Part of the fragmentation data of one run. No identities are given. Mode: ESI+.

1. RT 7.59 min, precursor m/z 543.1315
484.056 ... 765; 485.060 ... 419; 512.009 ... 1000; 513.028 ... 784; 514.053 ... 419; 515.051 ... 922; 517.075 ... 820; 523.160 ... 407; 524.999 ... 531; 527.058 ... 540

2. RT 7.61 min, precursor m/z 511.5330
369.124 ... 579; 391.179 ... 312; 452.043 ... 537; 478.048 ... 468; 480.010 ... 909; 481.033 ... 1000; 482.025 ... 359; 493.200 ... 289; 494.040 ... 875; 495.082 ... 416

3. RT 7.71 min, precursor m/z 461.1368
283.084 ... 211; 403.032 ... 133; 415.073 ... 274; 419.064 ... 1000; 420.041 ... 221; 425.076 ... 202; 433.062 ... 448; 434.069 ... 131; 443.071 ... 835; 444.045 ... 262

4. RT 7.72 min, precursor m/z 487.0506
283.073 ... 116; 293.021 ... 265; 413.050 ... 150; 414.042 ... 1000; 415.047 ... 351; 445.048 ... 201; 456.084 ... 98; 467.221 ... 135; 469.199 ... 100; 471.033 ... 161

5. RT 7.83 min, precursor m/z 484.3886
315.009 ... 68; 373.054 ... 62; 411.138 ... 35; 427.128 ... 350; 428.168 ... 93; 452.086 ... 382; 453.065 ... 1000; 454.038 ... 294; 455.024 ... 51; 456.064 ... 33

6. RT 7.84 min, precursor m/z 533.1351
473.123 ... 182; 476.062 ... 208; 499.201 ... 471; 501.079 ... 423; 505.047 ... 1000; 506.060 ... 308; 513.210 ... 176; 515.023 ... 684; 516.026 ... 154; 517.093 ... 758

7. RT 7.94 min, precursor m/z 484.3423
423.072 ... 201; 427.136 ... 373; 440.072 ... 285; 441.051 ... 720; 442.025 ... 170; 452.037 ... 484; 453.069 ... 1000; 454.104 ... 361; 465.057 ... 533; 467.130 ... 224

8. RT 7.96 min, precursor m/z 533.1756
473.050 ... 53; 487.005 ... 104; 501.064 ... 83; 505.052 ... 1000; 506.068 ... 285; 514.095 ... 91; 515.068 ... 340; 516.161 ... 163; 517.105 ... 305; 518.131 ... 54

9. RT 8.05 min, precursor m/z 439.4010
265.128 ... 206; 267.129 ... 440; 283.161 ... 238; 284.112 ... 232; 285.159 ... 1000; 286.145 ... 216; 403.225 ... 207; 420.233 ... 171; 421.222 ... 681; 422.245 ... 186

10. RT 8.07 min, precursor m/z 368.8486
166.113 ... 67; 183.183 ... 142; 241.089 ... 78; 322.079 ... 35; 336.990 ... 38; 341.130 ... 32; 349.307 ... 1000; 350.253 ... 300; 351.079 ... 84; 351.300 ... 61

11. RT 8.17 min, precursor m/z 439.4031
267.107 ... 237; 284.111 ... 140; 285.158 ... 286; 378.253 ... 130; 393.186 ... 150; 403.170 ... 238; 420.175 ... 275; 421.210 ... 1000; 422.221 ... 315; 423.233 ... 172

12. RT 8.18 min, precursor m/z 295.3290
109.083 ... 683; 147.058 ... 378; 169.065 ... 979; 175.010 ... 323; 184.064 ... 1000; 185.085 ... 581; 189.032 ... 452; 193.075 ... 341; 275.141 ... 923; 276.297 ... 351

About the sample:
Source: Fungi
Acquired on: amaZon X
Preparation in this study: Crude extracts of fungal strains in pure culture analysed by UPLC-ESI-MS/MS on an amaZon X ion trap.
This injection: material: crude extract of pure fungal culture; method: UPLC-ESI-MS/MS, amaZon X; setting: root endosphere isolate
Title: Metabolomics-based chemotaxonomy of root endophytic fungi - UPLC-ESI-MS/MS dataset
